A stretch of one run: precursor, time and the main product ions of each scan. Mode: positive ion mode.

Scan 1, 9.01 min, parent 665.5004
665.501 -- 100; 558.485 -- 91
147.988 -- 88; 540.473 -- 83
541.475 -- 34; 559.486 -- 30
129.976 -- 23; 538.515 -- 18
663.452 -- 7; 560.494 -- 6
539.526 -- 6; 542.483 -- 5
662.460 -- 5; 300.277 -- 4
133.074 -- 4; 171.095 -- 3
311.284 -- 3; 500.483 -- 3
349.266 -- 3; 137.034 -- 3
101.940 -- 3; 135.054 -- 3

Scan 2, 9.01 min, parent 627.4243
355.180 -- 100; 627.426 -- 79
625.416 -- 60; 262.238 -- 38
624.521 -- 32; 232.126 -- 31
356.182 -- 24; 624.031 -- 23
327.183 -- 18; 625.521 -- 17
371.174 -- 16; 338.175 -- 14
325.202 -- 13; 163.050 -- 12
500.477 -- 11; 357.192 -- 11
263.240 -- 10; 609.425 -- 10
175.087 -- 9; 610.414 -- 9
343.180 -- 8; 231.119 -- 7

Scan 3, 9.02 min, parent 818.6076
759.534 -- 100; 818.607 -- 70
816.603 -- 65; 760.536 -- 43
184.052 -- 39; 815.625 -- 38
635.539 -- 28; 146.957 -- 27
798.593 -- 22; 814.627 -- 13
636.538 -- 12; 799.593 -- 11
613.554 -- 10; 104.076 -- 9
761.540 -- 9; 757.521 -- 7
86.063 -- 6; 132.075 -- 5
800.600 -- 5; 85.067 -- 4
758.513 -- 4; 614.554 -- 4

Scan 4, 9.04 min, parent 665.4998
665.499 -- 100; 558.485 -- 86
540.473 -- 79; 147.989 -- 76
541.477 -- 32; 559.488 -- 31
538.519 -- 22; 129.976 -- 16
560.494 -- 8; 663.460 -- 7
542.478 -- 7; 355.179 -- 6
300.279 -- 6; 662.455 -- 5
133.075 -- 5; 539.525 -- 5
177.068 -- 4; 327.219 -- 4
518.493 -- 4; 165.999 -- 4
356.182 -- 4; 357.183 -- 4

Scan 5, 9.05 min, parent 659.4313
355.179 -- 100; 356.183 -- 22
325.130 -- 18; 326.134 -- 14
659.435 -- 8; 657.432 -- 6
311.150 -- 5; 312.153 -- 4
639.426 -- 4; 339.147 -- 4
357.185 -- 3; 656.574 -- 3
371.175 -- 3; 340.151 -- 2
353.162 -- 2; 327.136 -- 2

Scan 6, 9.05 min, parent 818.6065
759.532 -- 100; 816.603 -- 88
818.605 -- 82; 760.535 -- 58
184.051 -- 43; 635.540 -- 35
815.626 -- 33; 146.957 -- 30
798.593 -- 23; 636.541 -- 19
613.554 -- 15; 799.597 -- 13
761.541 -- 11; 104.076 -- 10
86.062 -- 9; 814.625 -- 9
757.518 -- 7; 614.558 -- 7
637.544 -- 6; 633.525 -- 5
132.073 -- 5; 815.519 -- 5

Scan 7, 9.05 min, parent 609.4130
355.179 -- 100; 356.182 -- 27
609.412 -- 18; 295.179 -- 9
357.191 -- 8; 353.163 -- 5
84.994 -- 5; 607.401 -- 5
193.137 -- 4; 322.153 -- 3
606.436 -- 3; 177.069 -- 2
297.189 -- 2

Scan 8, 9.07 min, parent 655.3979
325.130 -- 100; 355.179 -- 81
311.150 -- 26; 326.133 -- 21
339.147 -- 17; 356.182 -- 9
371.173 -- 8; 188.024 -- 7
653.435 -- 6; 323.187 -- 6
312.153 -- 6; 84.994 -- 6
653.387 -- 5; 339.243 -- 5
353.163 -- 5; 354.169 -- 4
639.424 -- 3; 340.152 -- 3
338.174 -- 3; 227.087 -- 2
341.196 -- 2; 144.075 -- 2

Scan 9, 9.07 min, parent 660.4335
355.179 -- 100; 356.182 -- 22
657.445 -- 7; 357.186 -- 4
639.425 -- 4; 147.988 -- 4
558.484 -- 4; 540.472 -- 3
658.438 -- 3; 326.134 -- 3
325.129 -- 3; 371.174 -- 3
353.162 -- 3; 538.517 -- 3
177.069 -- 2; 640.427 -- 2

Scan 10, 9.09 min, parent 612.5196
612.519 -- 100; 609.413 -- 36
610.503 -- 30; 355.178 -- 26
610.415 -- 21; 297.193 -- 20
84.995 -- 19; 357.195 -- 12
295.180 -- 10; 195.154 -- 9
356.183 -- 8; 257.232 -- 7
298.196 -- 6; 177.141 -- 5
239.220 -- 5; 144.076 -- 4
95.053 -- 3; 109.071 -- 3
353.161 -- 3; 193.140 -- 3
123.088 -- 3; 359.219 -- 3

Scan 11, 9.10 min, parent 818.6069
759.533 -- 100; 818.607 -- 92
816.602 -- 84; 760.536 -- 49
184.052 -- 42; 146.956 -- 28
815.626 -- 27; 635.538 -- 27
104.076 -- 18; 798.594 -- 18
613.554 -- 16; 636.543 -- 16
761.542 -- 13; 799.595 -- 12
614.561 -- 9; 757.516 -- 8
814.618 -- 7; 763.510 -- 7
132.075 -- 6; 86.064 -- 5
758.512 -- 4; 762.543 -- 4

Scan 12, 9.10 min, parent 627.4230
624.519 -- 100; 355.179 -- 59
625.522 -- 51; 627.428 -- 37
625.418 -- 30; 232.126 -- 21
262.238 -- 15; 207.155 -- 15
371.175 -- 14; 165.141 -- 14
356.184 -- 11; 189.144 -- 10
624.035 -- 9; 624.416 -- 8
327.180 -- 8; 84.995 -- 7
343.176 -- 7; 163.050 -- 7
579.360 -- 6; 309.197 -- 6
109.072 -- 6; 369.158 -- 6

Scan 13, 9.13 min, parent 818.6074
759.533 -- 100; 816.604 -- 82
818.605 -- 81; 760.536 -- 58
184.053 -- 44; 635.535 -- 32
815.624 -- 29; 146.956 -- 27
798.591 -- 21; 613.558 -- 15
104.076 -- 14; 761.545 -- 14
636.538 -- 13; 814.621 -- 10
799.597 -- 9; 86.063 -- 8
132.074 -- 6; 614.557 -- 6
757.523 -- 5; 762.540 -- 5
800.598 -- 5; 758.519 -- 4

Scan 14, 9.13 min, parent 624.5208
622.029 -- 100; 624.520 -- 15
540.004 -- 12; 477.986 -- 5
558.016 -- 4; 291.143 -- 3
475.988 -- 3; 393.962 -- 3
455.983 -- 3; 415.967 -- 2
165.140 -- 2; 338.175 -- 2

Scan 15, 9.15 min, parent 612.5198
612.519 -- 100; 297.194 -- 22
357.195 -- 21; 609.411 -- 17
84.994 -- 16; 610.416 -- 11
610.504 -- 10; 177.142 -- 6
358.197 -- 6; 355.177 -- 5
195.154 -- 5; 298.198 -- 5
313.203 -- 5; 257.232 -- 4
239.221 -- 4; 144.076 -- 4
295.177 -- 2; 353.161 -- 2
356.270 -- 2; 95.053 -- 2
356.185 -- 2; 123.088 -- 2

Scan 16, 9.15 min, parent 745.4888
184.052 -- 100; 745.489 -- 48
428.368 -- 12; 493.275 -- 12
185.056 -- 6; 494.275 -- 3
429.374 -- 3

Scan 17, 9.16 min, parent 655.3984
325.131 -- 100; 311.149 -- 27
355.179 -- 19; 326.133 -- 19
339.146 -- 19; 371.175 -- 9
653.437 -- 8; 323.187 -- 7
188.023 -- 6; 84.994 -- 5
312.152 -- 5; 339.242 -- 5
354.170 -- 4; 353.164 -- 4
227.088 -- 3; 340.149 -- 3
356.183 -- 3; 327.138 -- 2
372.180 -- 2

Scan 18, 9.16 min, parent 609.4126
609.413 -- 100; 297.193 -- 74
84.994 -- 49; 355.179 -- 27
177.142 -- 20; 195.155 -- 17
357.195 -- 16; 353.162 -- 14
257.232 -- 14; 239.221 -- 12
298.198 -- 12; 144.076 -- 10
607.422 -- 8; 295.178 -- 8
337.168 -- 7; 356.181 -- 6
111.087 -- 6; 356.268 -- 6
109.070 -- 6; 95.052 -- 6
123.087 -- 5; 338.169 -- 5

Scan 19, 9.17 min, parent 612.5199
612.520 -- 100; 297.194 -- 25
84.994 -- 19; 609.413 -- 14
610.417 -- 10; 610.504 -- 7
195.154 -- 7; 177.142 -- 6
144.076 -- 5; 298.198 -- 5
257.233 -- 4; 357.195 -- 4
239.221 -- 4; 355.179 -- 3
109.070 -- 2; 356.271 -- 2
95.053 -- 2; 97.068 -- 2
153.138 -- 2; 353.163 -- 2
81.035 -- 1; 356.182 -- 1

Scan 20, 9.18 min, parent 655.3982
325.131 -- 100; 311.150 -- 28
326.133 -- 18; 339.147 -- 18
355.178 -- 17; 653.438 -- 11
371.175 -- 9; 339.243 -- 7
84.994 -- 6; 188.024 -- 6
312.154 -- 6; 353.162 -- 6
323.188 -- 6; 340.151 -- 5
356.183 -- 4; 227.087 -- 3
354.170 -- 3; 518.490 -- 2
372.178 -- 2; 144.077 -- 2

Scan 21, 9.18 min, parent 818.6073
759.533 -- 100; 818.607 -- 80
816.603 -- 61; 760.537 -- 51
184.052 -- 43; 635.538 -- 35
146.957 -- 26; 815.627 -- 23
798.592 -- 19; 761.541 -- 15
636.542 -- 15; 104.076 -- 12
613.553 -- 12; 499.337 -- 11
799.594 -- 9; 814.624 -- 6
132.075 -- 6; 614.560 -- 6
757.516 -- 5; 86.062 -- 5
763.511 -- 5; 758.521 -- 4

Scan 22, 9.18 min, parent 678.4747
175.090 -- 100; 285.208 -- 90
675.468 -- 66; 675.522 -- 46
189.107 -- 34; 149.071 -- 29
177.070 -- 28; 267.195 -- 24
286.213 -- 23; 676.544 -- 23
609.413 -- 22; 355.179 -- 21
676.444 -- 20; 176.092 -- 19
678.465 -- 18; 313.170 -- 17
676.496 -- 17; 84.994 -- 16
109.072 -- 15; 163.087 -- 14
301.206 -- 14; 109.034 -- 13

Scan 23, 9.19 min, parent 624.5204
622.029 -- 100; 624.519 -- 18
540.004 -- 13; 477.986 -- 7
558.014 -- 4; 393.962 -- 3
475.989 -- 3; 455.983 -- 3
415.968 -- 3; 207.154 -- 2
338.175 -- 2; 165.141 -- 2
355.179 -- 2

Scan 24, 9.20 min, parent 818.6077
759.533 -- 100; 818.607 -- 81
816.604 -- 66; 760.537 -- 51
184.052 -- 42; 635.536 -- 31
146.956 -- 25; 798.592 -- 22
815.629 -- 21; 761.541 -- 17
636.541 -- 12; 613.556 -- 11
104.076 -- 10; 86.062 -- 9
614.560 -- 8; 799.594 -- 8
499.335 -- 7; 814.629 -- 7
132.075 -- 7; 758.523 -- 6
757.521 -- 4; 462.160 -- 4

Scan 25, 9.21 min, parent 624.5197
622.029 -- 100; 624.520 -- 19
540.005 -- 12; 558.015 -- 4
477.986 -- 4; 338.174 -- 3
475.991 -- 3; 339.183 -- 3
393.965 -- 3; 455.982 -- 3
207.155 -- 2

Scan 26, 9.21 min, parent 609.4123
609.413 -- 100; 297.193 -- 79
84.994 -- 61; 355.179 -- 41
195.155 -- 22; 177.142 -- 19
298.198 -- 15; 257.234 -- 15
239.221 -- 14; 353.163 -- 12
144.076 -- 12; 97.069 -- 9
356.182 -- 9; 607.397 -- 8
356.272 -- 7; 357.194 -- 6
95.052 -- 6; 121.074 -- 4
339.179 -- 4; 171.041 -- 4
371.176 -- 4; 81.036 -- 4

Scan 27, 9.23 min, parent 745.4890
745.489 -- 100; 184.052 -- 94
497.305 -- 20; 428.367 -- 9
489.243 -- 8; 498.309 -- 5
185.055 -- 4; 313.262 -- 3
429.375 -- 3; 490.245 -- 3

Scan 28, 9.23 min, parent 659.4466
641.438 -- 100; 659.449 -- 48
642.442 -- 41; 355.178 -- 23
325.130 -- 12; 326.133 -- 11
643.445 -- 10; 313.165 -- 9
657.453 -- 8; 656.566 -- 7
356.184 -- 7; 343.213 -- 6
327.181 -- 5; 623.426 -- 5
357.188 -- 5; 327.142 -- 4
518.488 -- 4; 312.154 -- 4
657.550 -- 3; 311.149 -- 3
371.174 -- 3; 500.478 -- 3

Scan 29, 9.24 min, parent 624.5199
622.029 -- 100; 624.520 -- 21
540.003 -- 13; 338.177 -- 5
477.984 -- 5; 357.194 -- 4
558.015 -- 4; 339.183 -- 4
393.960 -- 3; 475.990 -- 3
455.983 -- 3; 165.141 -- 3
207.155 -- 2; 84.994 -- 2

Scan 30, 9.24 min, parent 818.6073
759.532 -- 100; 818.607 -- 76
816.604 -- 66; 760.536 -- 54
184.053 -- 41; 635.537 -- 33
146.957 -- 25; 636.540 -- 19
815.617 -- 18; 798.591 -- 18
613.554 -- 13; 761.542 -- 9
614.559 -- 8; 799.595 -- 7
757.517 -- 7; 104.077 -- 7
132.075 -- 6; 750.553 -- 6
637.545 -- 6; 763.519 -- 6
86.062 -- 5; 814.611 -- 5

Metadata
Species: Sarcophyton glaucum
Mass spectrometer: maXis
Run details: method: C18 reverse phase, ESI positive, maXis; extract: dichloromethane-methanol (1:1); genotype: clade D; latitude and longitude as deposited: 7.54 N, 134.47 E; material: soft coral tissue, dried
Data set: Sarcophyton coral samples from Palau
Repository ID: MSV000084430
